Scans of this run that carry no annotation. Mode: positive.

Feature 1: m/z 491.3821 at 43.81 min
strong (>30%): 473.4261
medium (5-30%): 433.5263 431.4665 435.3799 455.4943 474.3402 123.1104 446.5134 417.3538
weak (<5%): 445.5247

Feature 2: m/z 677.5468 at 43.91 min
strong (>30%): 184.0727
medium (5-30%): 185.0763 186.0769

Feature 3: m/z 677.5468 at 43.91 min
strong (>30%): 184.0782
medium (5-30%): 185.0191 659.6164 186.0576 555.4969 621.4591

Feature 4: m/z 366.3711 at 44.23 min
strong (>30%): 311.1666 284.2604 348.3300 349.3445 339.1985
medium (5-30%): 296.2097 310.3047 100.0815 324.3921 255.0942

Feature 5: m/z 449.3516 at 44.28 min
strong (>30%): 141.1729 142.1606 290.2298 291.1681 309.2093 431.4771 308.1880 85.1134 99.1325
medium (5-30%): 289.2656

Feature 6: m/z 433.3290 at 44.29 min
strong (>30%): 275.0800 289.0834 141.1160 127.1007 85.1025 149.0041
medium (5-30%): 307.1662 293.1249 99.0847 415.4479

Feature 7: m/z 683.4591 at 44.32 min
strong (>30%): 665.5615 429.1475 624.5421 666.5773 314.3317 184.0266
medium (5-30%): 571.6319 620.6262 623.6448 371.6803

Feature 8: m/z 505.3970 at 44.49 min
strong (>30%): 487.5446
medium (5-30%): 445.4492 447.4086 449.2881 441.5200 389.6664 429.2307 296.3411 363.3264
weak (<5%): 165.1923

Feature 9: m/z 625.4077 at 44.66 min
strong (>30%): 607.4172 533.3552 517.3387
medium (5-30%): 515.3525 569.3727 339.2921 251.0368 411.3091 341.1770 503.4316

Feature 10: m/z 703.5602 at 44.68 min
strong (>30%): 184.0327 185.0238
medium (5-30%): 685.6557 186.0263

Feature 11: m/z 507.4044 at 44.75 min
strong (>30%): 489.4533
medium (5-30%): 471.5013 490.4100 461.5154 448.4115 451.3333
weak (<5%): 329.3762 447.4603 405.3586 123.1026

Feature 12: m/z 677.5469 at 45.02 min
strong (>30%): 184.0727 185.0764
medium (5-30%): 186.0773
weak (<5%): 124.9993

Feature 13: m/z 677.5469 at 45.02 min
strong (>30%): 184.0412
medium (5-30%): 185.0625 659.6157 186.0378
weak (<5%): 621.3790 555.4629

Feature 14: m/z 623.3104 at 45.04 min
strong (>30%): 567.3156 606.3459 267.2062
medium (5-30%): 605.6270 321.9959 511.3524 227.1834 604.5952 228.2126 588.5729

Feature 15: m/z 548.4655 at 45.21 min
strong (>30%): 493.2651 530.4988 531.4700
medium (5-30%): 513.4841 512.5999 437.2616 488.5654 492.4330
weak (<5%): 490.5328 503.4765

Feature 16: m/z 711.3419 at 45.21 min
strong (>30%): 184.0726
medium (5-30%): 648.4216 185.0763 592.3583 610.3701
weak (<5%): 554.3072 666.4321 123.1164

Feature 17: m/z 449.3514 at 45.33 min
strong (>30%): 291.1434 141.1026 290.1586 142.1203 289.1672 431.4463 85.0654 309.1830
medium (5-30%): 99.0880 308.1804

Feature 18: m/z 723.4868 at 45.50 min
strong (>30%): 540.4732 664.4649
medium (5-30%): 184.0728 146.9813
weak (<5%): 500.4811 518.4897

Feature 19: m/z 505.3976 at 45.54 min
strong (>30%): 487.5052
medium (5-30%): 295.0405 469.5747 488.4521 449.3125 133.0060 219.0938 293.3598 273.3100 266.1790

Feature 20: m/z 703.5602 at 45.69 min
strong (>30%): 184.0667
medium (5-30%): 185.0491 685.7498 186.0584

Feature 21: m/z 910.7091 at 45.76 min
strong (>30%): 650.6802 651.6614 283.0668
medium (5-30%): 649.6152 629.6833 628.5524 284.0693 892.8251
weak (<5%): 627.5666 875.8454

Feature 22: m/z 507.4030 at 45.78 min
strong (>30%): 489.4393
medium (5-30%): 471.5494 451.3566 461.5135 328.3885
weak (<5%): 490.3813 449.5142 462.4795 433.4984 448.3276

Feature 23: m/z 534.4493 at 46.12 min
strong (>30%): 516.4913 517.4576
medium (5-30%): 479.3758 478.2947 476.4771 498.5130 504.4945 390.4587 471.2495 447.4593

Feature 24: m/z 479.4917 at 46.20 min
strong (>30%): 140.1350 461.5088 462.4058
medium (5-30%): 433.4867 434.3776 423.2804 141.1013 443.4711
weak (<5%): 419.4284 381.4439

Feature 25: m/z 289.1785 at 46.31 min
strong (>30%): 271.2900 229.2384 135.0431 191.1970
medium (5-30%): 243.2559 138.0945 177.1850 247.2183 141.0930 230.0659

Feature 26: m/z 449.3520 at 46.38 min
strong (>30%): 291.1568 141.1356 290.1541 142.1627 431.4527 289.1769 309.2077 308.2067
medium (5-30%): 99.1087 391.4810

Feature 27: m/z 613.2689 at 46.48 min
strong (>30%): 596.1415 239.2034
medium (5-30%): 339.9307 594.6389
weak (<5%): 557.4038

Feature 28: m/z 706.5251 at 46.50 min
strong (>30%): 184.0728
medium (5-30%): 185.0763 186.0771
weak (<5%): 706.5261

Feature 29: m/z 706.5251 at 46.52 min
strong (>30%): 184.0698
medium (5-30%): 185.0356 186.0475 688.6171
weak (<5%): 689.6396

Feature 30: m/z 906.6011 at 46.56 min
strong (>30%): 647.4968
medium (5-30%): 282.9694 888.7804 625.6484 601.6653 848.6283 889.7256 871.6987
weak (<5%): 665.5515 874.8788

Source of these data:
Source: Homo sapiens
MS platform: LTQ Orbitrap Velos
Run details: material: primary human microvascular endothelial cells; method: lipidomics, positive mode, HSS T3 column, LTQ Orbitrap Velos; time: 12 h; extract: MPLEx chloroform phase (lipids); treatment: icMERS-CoV infection
Dataset: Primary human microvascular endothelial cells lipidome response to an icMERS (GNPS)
